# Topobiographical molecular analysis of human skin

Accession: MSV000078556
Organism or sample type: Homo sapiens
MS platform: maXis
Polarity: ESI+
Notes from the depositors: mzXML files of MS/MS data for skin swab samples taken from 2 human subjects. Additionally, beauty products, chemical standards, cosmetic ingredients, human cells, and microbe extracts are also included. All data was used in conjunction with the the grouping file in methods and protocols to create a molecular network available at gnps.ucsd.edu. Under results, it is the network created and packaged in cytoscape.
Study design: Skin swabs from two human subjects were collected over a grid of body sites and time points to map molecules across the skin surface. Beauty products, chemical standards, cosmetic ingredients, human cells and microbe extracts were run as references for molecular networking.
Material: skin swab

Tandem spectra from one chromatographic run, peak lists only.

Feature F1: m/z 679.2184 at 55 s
163.067|6, 164.979|6, 189.961|6, 262.103|5, 263.092|6, 321.097|6, 337.100|58, 337.152|7, 338.107|14, 344.162|5, 365.134|100, 366.137|33, 437.255|7, 480.017|6

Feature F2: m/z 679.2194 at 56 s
163.075|11, 164.077|6, 195.968|7, 262.100|12, 299.117|6, 337.102|56, 338.107|14, 339.122|6, 365.133|100, 365.241|6, 366.142|30, 367.132|10, 431.153|6, 439.528|6

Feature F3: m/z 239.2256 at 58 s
105.032|31, 106.035|8, 109.098|11, 110.100|7, 127.072|11, 163.074|100, 164.078|20, 166.086|7, 179.105|8, 189.039|7, 217.011|8, 223.164|7, 227.038|7, 230.025|8

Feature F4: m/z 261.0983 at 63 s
109.097|55, 113.059|93, 114.065|61, 132.105|64, 133.066|59, 141.091|55, 149.106|64, 169.115|55, 197.077|59, 209.117|50, 210.148|61, 217.990|55, 222.060|61, 225.146|100

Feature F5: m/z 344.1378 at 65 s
91.056|4, 105.032|46, 106.035|4, 119.084|4, 127.072|4, 152.058|4, 163.073|100, 164.076|11, 221.190|3, 229.010|4, 234.930|4, 308.229|3, 309.210|4, 319.151|4

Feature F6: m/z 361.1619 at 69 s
91.054|3, 105.032|28, 106.035|5, 163.073|100, 164.078|18, 177.089|4, 205.172|3

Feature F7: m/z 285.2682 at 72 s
103.074|100, 109.099|78, 111.080|49, 131.102|53, 135.115|62, 149.133|68, 153.127|64, 159.137|51, 173.152|63, 187.169|64, 191.171|49, 215.197|54, 247.239|58, 261.242|62

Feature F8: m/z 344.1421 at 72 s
105.032|62, 106.035|14, 118.945|5, 147.050|5, 151.099|6, 163.075|100, 164.078|12, 165.082|6, 165.100|5, 213.081|5, 259.035|5, 303.057|5, 312.150|5, 314.159|6

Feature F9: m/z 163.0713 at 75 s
91.052|7, 102.964|6, 104.940|5, 105.032|80, 106.035|12, 123.938|7, 129.022|7, 131.031|7, 131.049|6, 135.044|7, 135.074|6, 153.033|7, 161.090|6, 163.073|100

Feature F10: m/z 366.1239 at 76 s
132.100|91, 148.088|91, 188.072|96, 231.048|96, 239.231|91, 243.099|83, 250.996|100, 257.239|87, 285.278|78, 331.124|83, 341.181|83

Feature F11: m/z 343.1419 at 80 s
105.033|52, 110.067|5, 149.132|5, 163.074|100, 164.076|21, 213.182|5, 231.121|6, 240.228|4, 271.009|5, 274.872|5, 285.007|6, 326.952|5, 327.069|5, 327.178|4

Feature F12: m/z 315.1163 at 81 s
99.042|6, 104.014|8, 105.033|27, 106.043|6, 123.039|6, 137.061|7, 149.059|100, 150.059|37, 151.062|7, 177.089|86, 183.097|6, 251.012|6, 282.185|6, 313.263|7

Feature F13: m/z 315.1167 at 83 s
104.993|6, 105.032|48, 113.057|6, 143.113|6, 149.058|100, 150.063|23, 177.089|33, 178.093|14, 215.027|6, 216.124|5, 255.098|5, 288.093|6, 299.268|6, 310.113|6

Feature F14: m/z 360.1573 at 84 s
105.032|31, 106.036|8, 119.082|3, 163.074|100, 164.077|11, 332.218|3

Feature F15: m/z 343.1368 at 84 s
105.032|32, 106.033|4, 117.072|4, 163.006|3, 163.074|100, 164.076|16, 165.068|4, 183.099|5, 188.140|3, 207.070|3, 220.123|4, 297.071|4, 313.969|4, 325.031|4

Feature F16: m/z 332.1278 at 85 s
105.032|18, 120.051|3, 138.064|4, 149.058|100, 150.060|12, 151.065|6, 234.129|3, 289.120|4

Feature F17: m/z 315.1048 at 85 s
105.032|43, 106.036|12, 116.068|5, 149.058|100, 177.090|47, 178.090|8, 181.117|5, 183.094|5, 188.015|5, 226.068|6, 237.016|5, 275.112|5, 291.026|6, 313.310|6

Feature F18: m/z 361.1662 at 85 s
76.917|4, 105.033|46, 116.059|3, 158.122|4, 162.978|3, 163.073|100, 164.077|21, 165.077|6, 204.841|4, 241.107|4, 305.098|4, 313.207|6, 319.176|4, 331.218|4

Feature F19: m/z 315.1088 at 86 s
105.032|19, 106.034|4, 141.063|3, 149.058|100, 150.062|10, 163.076|3, 173.129|3, 177.089|57, 178.091|7, 199.131|3, 255.063|3, 257.237|6, 258.977|3, 313.324|3

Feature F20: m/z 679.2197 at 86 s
105.036|4, 149.060|3, 168.987|3, 273.151|4, 293.205|3, 336.146|4, 337.103|54, 338.102|10, 362.938|3, 365.133|100, 366.138|30, 367.142|6, 488.970|4, 643.075|5

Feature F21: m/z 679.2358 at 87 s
163.083|6, 183.094|7, 224.005|7, 243.022|6, 337.103|78, 338.102|20, 364.257|7, 365.132|100, 366.135|25, 367.143|7, 451.842|6, 534.088|8, 554.594|7, 600.043|6

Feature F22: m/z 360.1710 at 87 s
105.032|42, 106.036|4, 108.007|3, 149.018|4, 149.058|3, 163.074|100, 164.077|16, 177.093|3, 210.090|3, 215.085|3, 218.037|3, 247.021|3, 296.099|4, 321.111|4

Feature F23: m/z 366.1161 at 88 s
105.033|73, 152.999|64, 171.098|64, 176.109|70, 207.081|82, 225.143|64, 225.217|58, 243.090|55, 245.137|85, 267.268|52, 273.933|61, 285.274|100, 319.156|58, 324.168|61

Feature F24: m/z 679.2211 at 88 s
105.034|15, 150.064|6, 163.075|6, 297.023|6, 311.115|6, 314.804|7, 337.101|78, 338.109|15, 338.209|7, 343.134|6, 347.019|7, 348.175|7, 365.133|100, 366.136|31

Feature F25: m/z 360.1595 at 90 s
105.032|22, 106.036|4, 163.074|100, 164.078|14, 313.100|4

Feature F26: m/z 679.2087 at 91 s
163.067|7, 183.105|7, 215.091|6, 262.109|8, 337.102|49, 337.181|6, 338.103|13, 365.134|100, 366.138|17, 368.230|7, 458.238|6, 477.233|6, 477.551|6, 570.546|7

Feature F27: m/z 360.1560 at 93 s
105.032|24, 106.034|5, 163.074|100, 164.075|17, 165.084|3, 250.090|3

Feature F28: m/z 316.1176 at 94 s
105.032|35, 149.057|100, 150.060|11, 176.986|6, 177.088|60, 178.091|10, 192.979|6, 198.075|6, 216.156|6, 244.966|6, 250.924|5, 272.212|5, 297.260|5, 301.153|6

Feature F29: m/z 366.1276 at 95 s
161.123|49, 185.080|62, 239.130|49, 243.094|97, 285.279|100, 319.153|46, 323.238|49, 326.984|51, 339.222|64, 362.904|49

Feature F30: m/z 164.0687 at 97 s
97.961|8, 98.973|7, 105.031|100, 106.035|18, 110.972|9, 116.050|9, 117.093|10, 123.075|15, 125.987|7, 128.952|9, 130.047|8, 131.003|8, 152.120|7, 153.038|9

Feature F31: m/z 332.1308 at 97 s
105.031|32, 106.039|4, 107.038|5, 149.026|4, 149.058|100, 150.060|26, 152.066|4, 168.071|4, 287.904|3, 289.171|4, 313.092|4, 314.208|4

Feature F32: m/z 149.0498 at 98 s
91.052|15, 105.032|100, 106.035|18, 107.038|11, 107.084|12, 109.068|11, 113.960|12, 121.029|12, 132.003|11

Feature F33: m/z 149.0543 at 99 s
104.010|5, 104.904|5, 105.032|32, 106.034|13, 107.049|7, 121.027|7, 126.043|5, 131.975|6, 132.006|4, 149.057|100

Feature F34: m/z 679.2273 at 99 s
236.010|5, 292.963|6, 317.119|5, 337.102|38, 337.239|5, 338.111|13, 339.109|4, 343.185|5, 357.203|5, 365.134|100, 366.136|33, 367.147|15, 415.008|5, 485.083|5

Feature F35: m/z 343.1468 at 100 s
100.993|6, 105.032|37, 106.039|5, 107.051|6, 110.071|6, 137.131|5, 146.913|6, 163.074|100, 164.076|12, 191.095|5, 199.055|6, 225.056|5, 271.039|6, 271.248|5

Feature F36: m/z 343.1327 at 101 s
105.032|31, 106.035|10, 156.078|4, 163.074|100, 164.077|8, 267.268|3, 287.011|3

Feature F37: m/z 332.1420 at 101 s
98.093|4, 105.032|16, 106.035|4, 107.088|3, 123.116|3, 149.022|3, 149.058|100, 150.059|16, 151.075|4, 158.958|3, 257.160|4, 273.894|3, 277.191|3, 291.896|4

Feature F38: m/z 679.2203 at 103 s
247.090|5, 327.948|5, 337.102|40, 338.108|23, 340.102|5, 343.167|4, 349.219|4, 365.135|100, 366.136|15, 367.134|7, 395.103|5, 429.429|4, 467.068|4, 572.785|5

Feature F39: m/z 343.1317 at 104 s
96.968|4, 105.032|41, 163.074|100, 164.077|19, 248.853|4, 265.095|4, 285.286|4, 299.127|4, 301.062|5, 301.130|5, 303.164|4, 304.845|4, 328.071|5, 341.174|5

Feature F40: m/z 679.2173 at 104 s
149.055|6, 244.960|7, 310.992|6, 317.138|7, 337.102|94, 337.201|6, 338.104|35, 339.111|8, 365.133|100, 366.137|32, 402.121|7, 454.102|7, 604.806|8, 677.252|6

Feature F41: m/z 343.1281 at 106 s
95.080|5, 105.032|58, 139.005|5, 156.076|5, 163.073|100, 164.076|18, 181.050|5, 183.992|5, 189.091|6, 195.062|6, 286.961|6, 307.266|5, 325.218|6, 329.004|5

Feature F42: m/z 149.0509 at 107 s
85.963|17, 105.031|100, 106.041|17, 118.092|14, 121.097|13, 122.031|16, 125.045|18, 146.997|16

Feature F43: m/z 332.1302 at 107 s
105.033|32, 106.036|6, 149.058|100, 150.062|15, 151.066|3, 167.067|6, 197.133|4, 230.834|3, 267.051|4, 287.112|4, 293.042|4, 314.212|3, 314.311|3, 330.192|3

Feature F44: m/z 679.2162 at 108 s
163.070|4, 164.079|5, 233.069|4, 261.100|4, 269.085|4, 337.101|38, 338.107|7, 338.970|4, 365.134|100, 366.139|20, 528.250|5, 533.302|6, 562.658|4, 676.311|4

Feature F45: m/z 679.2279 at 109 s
110.069|7, 201.058|7, 229.029|7, 233.084|6, 288.884|6, 316.136|6, 337.103|48, 338.106|10, 365.135|100, 366.137|23, 420.156|7, 456.074|6, 591.565|6, 651.559|6

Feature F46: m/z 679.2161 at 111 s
106.039|7, 158.029|5, 163.072|10, 267.161|5, 337.101|59, 338.105|30, 339.108|9, 358.215|5, 364.068|5, 365.133|100, 366.138|31, 427.466|6, 523.231|5, 533.394|7

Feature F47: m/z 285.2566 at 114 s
95.084|71, 103.075|68, 111.039|74, 121.066|76, 150.984|74, 224.210|74, 225.087|74, 226.110|76, 251.097|76, 251.125|74, 261.071|71, 263.173|79, 266.249|88, 283.258|100

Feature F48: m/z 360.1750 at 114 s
105.031|27, 163.074|100, 164.076|10, 259.067|3, 321.109|3, 328.082|3

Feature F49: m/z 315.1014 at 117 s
105.032|32, 107.036|7, 137.029|6, 149.058|100, 150.060|12, 177.088|34, 178.088|5, 197.111|6, 198.092|5, 281.123|6, 297.071|6, 303.181|5, 311.862|7, 313.165|6

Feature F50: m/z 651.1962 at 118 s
105.034|6, 161.995|6, 233.078|8, 245.078|6, 279.220|6, 284.974|6, 329.159|6, 337.103|100, 338.103|27, 338.162|6, 339.107|13, 353.299|6, 365.138|9, 412.142|7

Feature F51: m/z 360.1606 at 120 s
105.033|35, 106.036|3, 163.074|100, 164.077|14, 166.082|3, 317.024|3, 319.070|3, 345.153|4

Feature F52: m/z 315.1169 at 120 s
105.033|47, 106.035|16, 123.044|13, 146.063|7, 149.057|100, 150.061|26, 173.133|7, 177.088|50, 180.038|6, 199.137|12, 228.022|8, 250.061|7, 281.107|7, 313.156|7

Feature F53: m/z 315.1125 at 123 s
105.032|36, 106.956|5, 123.041|5, 149.058|100, 150.063|12, 177.088|29, 183.094|4, 189.061|5, 197.130|5, 207.095|5, 251.094|4, 271.209|5, 297.129|4, 313.160|5

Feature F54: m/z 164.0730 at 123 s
104.944|13, 105.032|64, 107.038|15, 116.051|13, 117.088|12, 123.081|12, 131.107|22, 132.041|11, 139.977|13, 145.084|11, 149.114|100, 154.058|15, 162.129|12, 164.077|36

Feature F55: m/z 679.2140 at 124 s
268.172|4, 305.126|3, 337.102|44, 338.105|13, 339.109|5, 365.133|100, 366.137|35, 367.135|8, 413.046|3, 413.863|3, 501.162|3, 560.231|3, 607.399|4, 676.946|4

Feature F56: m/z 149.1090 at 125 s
105.032|100, 105.067|9, 106.037|8, 107.047|7, 111.965|8, 113.983|9, 115.076|8, 116.052|7, 119.086|9, 121.029|11, 121.104|8, 131.968|10, 132.003|10, 139.040|9

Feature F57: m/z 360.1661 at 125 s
105.032|20, 163.073|100, 164.078|11, 167.066|3, 343.153|9, 344.157|4

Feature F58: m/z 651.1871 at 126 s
103.053|8, 105.033|12, 201.007|7, 337.102|100, 338.105|40, 346.075|8, 365.136|12, 366.138|11, 422.200|7, 454.153|8, 501.180|8, 560.975|8, 589.198|8, 589.743|9

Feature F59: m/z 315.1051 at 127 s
105.033|63, 130.059|6, 138.059|6, 149.059|100, 150.061|18, 151.056|6, 177.090|39, 178.094|6, 182.031|6, 211.080|6, 234.093|6, 234.793|6, 277.214|6, 279.141|6

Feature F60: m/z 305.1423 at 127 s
94.041|10, 103.073|12, 107.067|9, 122.034|28, 137.058|100, 145.085|9, 149.056|9, 159.096|10, 174.094|9, 182.063|10, 212.029|11, 247.162|10, 285.274|18, 303.287|18

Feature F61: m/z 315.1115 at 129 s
104.871|6, 105.032|34, 123.040|6, 147.079|6, 149.058|100, 149.104|6, 150.061|13, 155.069|7, 170.056|6, 177.088|36, 178.093|8, 219.095|6, 227.098|9, 313.261|6

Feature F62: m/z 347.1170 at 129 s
95.013|18, 110.035|12, 111.043|7, 125.057|19, 139.036|13, 153.052|15, 154.060|17, 155.034|7, 163.032|7, 163.071|9, 171.910|7, 174.103|10, 185.079|100, 186.084|13

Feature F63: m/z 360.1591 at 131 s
105.033|35, 106.037|6, 163.074|100, 164.076|10, 301.104|3

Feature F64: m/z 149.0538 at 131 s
105.032|100, 109.064|28, 121.027|26, 122.020|23, 123.077|23, 124.016|24, 132.003|31, 133.007|22, 140.040|26, 144.033|22

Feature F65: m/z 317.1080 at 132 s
105.033|38, 107.047|8, 129.099|8, 149.059|100, 150.061|11, 168.071|9, 177.055|9, 177.090|47, 178.095|12, 179.031|8, 195.062|8, 207.984|8, 209.074|13, 251.075|11

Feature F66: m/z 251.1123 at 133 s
97.028|73, 97.099|64, 116.055|85, 121.045|67, 146.058|70, 169.127|67, 170.056|67, 175.016|82, 187.117|73, 188.083|67, 208.061|76, 235.128|67, 244.142|70, 249.109|100

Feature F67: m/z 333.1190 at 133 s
105.032|20, 115.051|4, 116.051|4, 122.032|4, 149.058|100, 150.061|25, 167.067|10, 171.150|5, 188.069|9, 205.093|5, 212.982|4, 254.140|4, 268.082|4, 288.087|7

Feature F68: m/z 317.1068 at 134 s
105.031|41, 136.049|8, 149.058|100, 150.061|17, 177.090|45, 178.092|18, 182.055|14, 194.056|12, 197.076|11, 209.078|25, 210.085|9, 227.089|9, 251.091|20, 263.089|11

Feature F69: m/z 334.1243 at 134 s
105.032|39, 106.034|13, 118.061|6, 149.058|100, 150.060|13, 151.006|6, 153.053|7, 167.065|11, 188.068|21, 209.189|6, 222.066|7, 261.064|6, 298.100|7, 299.092|7

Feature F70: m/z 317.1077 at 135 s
105.032|44, 149.058|100, 150.061|15, 177.089|41, 178.092|15, 182.052|6, 194.054|12, 197.079|17, 209.078|21, 223.099|6, 227.090|13, 235.091|9, 263.093|11, 281.098|15

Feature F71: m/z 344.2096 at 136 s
105.033|25, 106.035|10, 110.974|5, 119.086|6, 133.083|5, 145.051|5, 156.879|5, 163.074|100, 164.072|14, 177.112|6, 182.047|5, 193.065|4, 267.083|5, 327.200|12

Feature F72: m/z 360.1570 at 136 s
105.032|38, 123.041|4, 143.116|4, 147.091|4, 156.140|4, 163.073|100, 164.078|15, 165.166|4, 261.109|4, 299.048|4, 299.103|4, 319.062|4, 321.106|4, 327.200|4

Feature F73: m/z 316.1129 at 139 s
101.061|6, 105.032|21, 125.063|6, 149.058|100, 150.059|17, 151.061|7, 156.994|7, 171.108|6, 177.089|40, 211.080|7, 215.033|8, 248.997|6, 265.140|7, 274.918|6

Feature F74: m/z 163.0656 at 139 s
105.032|100, 105.070|8, 106.034|25, 111.114|10, 117.055|8, 119.089|9, 125.056|10, 129.090|9, 133.025|8, 133.065|8, 137.134|8, 139.984|8, 161.056|8, 161.136|8

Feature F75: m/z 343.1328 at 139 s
105.032|55, 106.036|20, 107.049|5, 111.123|5, 115.982|7, 141.089|5, 144.057|5, 163.074|100, 164.078|13, 178.999|7, 269.042|6, 273.105|5, 281.081|5, 341.123|5

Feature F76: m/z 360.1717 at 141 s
105.032|38, 106.035|6, 111.043|3, 163.074|100, 164.078|16, 195.064|3, 199.170|3, 245.960|4, 300.132|3, 307.172|3, 328.719|3

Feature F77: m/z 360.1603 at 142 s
105.031|27, 106.034|4, 123.087|4, 139.108|3, 149.104|3, 163.073|100, 164.078|11, 295.186|3, 301.008|4, 331.168|3

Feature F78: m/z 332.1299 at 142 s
97.965|4, 105.033|22, 123.118|4, 149.058|100, 150.061|22, 154.073|6, 189.107|4, 208.069|5, 213.078|5, 224.073|4, 229.086|5, 295.181|5, 311.013|4, 313.205|4

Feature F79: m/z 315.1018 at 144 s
105.032|33, 106.035|9, 109.024|6, 138.981|6, 146.963|6, 149.057|100, 150.063|19, 167.108|6, 177.088|40, 209.077|6, 247.025|12, 268.188|7, 278.168|6, 291.081|6

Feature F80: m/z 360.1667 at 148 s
105.032|29, 163.074|100, 164.077|15, 197.120|3, 213.113|3, 299.203|4, 320.164|3

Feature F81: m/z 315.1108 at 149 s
91.056|7, 105.032|66, 106.035|8, 131.081|9, 149.058|100, 150.061|18, 159.990|9, 161.091|9, 177.089|34, 198.114|8, 237.087|8, 277.029|8, 279.138|11, 282.202|8

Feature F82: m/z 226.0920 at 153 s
91.051|7, 105.034|7, 107.047|7, 109.064|8, 118.042|7, 119.054|8, 133.024|8, 175.037|47, 176.040|10, 177.049|11, 183.062|12, 192.039|8, 207.064|100, 208.066|30

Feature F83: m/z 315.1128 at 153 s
105.031|28, 106.033|14, 149.057|100, 150.063|9, 151.036|10, 170.965|7, 177.090|33, 178.091|14, 210.996|7, 269.075|7, 279.138|11, 281.137|9, 295.190|7, 313.177|7

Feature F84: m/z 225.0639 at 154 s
117.032|4, 119.046|7, 121.023|6, 147.042|8, 149.021|11, 149.092|4, 157.038|4, 175.038|41, 183.064|9, 192.038|6, 207.063|100, 208.068|18, 209.156|5, 223.095|5

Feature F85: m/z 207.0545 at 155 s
99.044|9, 119.049|19, 120.048|10, 123.080|8, 147.042|60, 148.049|7, 149.025|10, 157.038|10, 165.028|7, 167.098|8, 175.038|100, 176.040|19, 179.069|9, 192.038|26

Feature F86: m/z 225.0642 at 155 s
89.037|6, 91.053|4, 105.033|4, 119.047|7, 123.081|4, 133.033|4, 147.042|10, 157.044|4, 175.038|51, 183.063|5, 192.041|11, 207.064|100, 208.068|25, 209.067|4

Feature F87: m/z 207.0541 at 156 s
89.037|8, 91.052|12, 119.048|21, 123.081|8, 133.063|8, 147.044|74, 148.044|14, 152.010|8, 157.039|12, 163.937|8, 175.037|100, 186.968|10, 192.039|17, 196.085|9

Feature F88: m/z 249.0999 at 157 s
109.095|70, 115.054|89, 121.099|66, 129.088|70, 131.049|61, 159.075|75, 161.092|89, 169.075|95, 187.070|66, 188.080|70, 212.107|70, 221.113|91, 227.101|68, 231.097|100

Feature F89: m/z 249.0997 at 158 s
115.052|100, 128.061|67, 131.080|39, 141.068|40, 159.078|44, 171.073|37, 187.077|39, 189.088|74, 204.075|93, 217.086|78, 219.103|68, 221.117|54, 224.112|34, 231.102|46

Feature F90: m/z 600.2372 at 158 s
187.074|9, 189.088|5, 205.086|5, 207.107|6, 219.101|5, 231.099|10, 249.110|100, 250.114|10, 251.126|11, 267.121|35, 268.124|5, 269.129|6, 343.146|5, 365.134|16

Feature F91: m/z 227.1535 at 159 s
119.047|7, 147.043|21, 148.046|7, 149.024|6, 149.056|14, 175.038|57, 176.040|8, 191.147|8, 192.039|9, 207.063|100, 207.139|10, 208.065|13, 209.067|7, 209.153|7
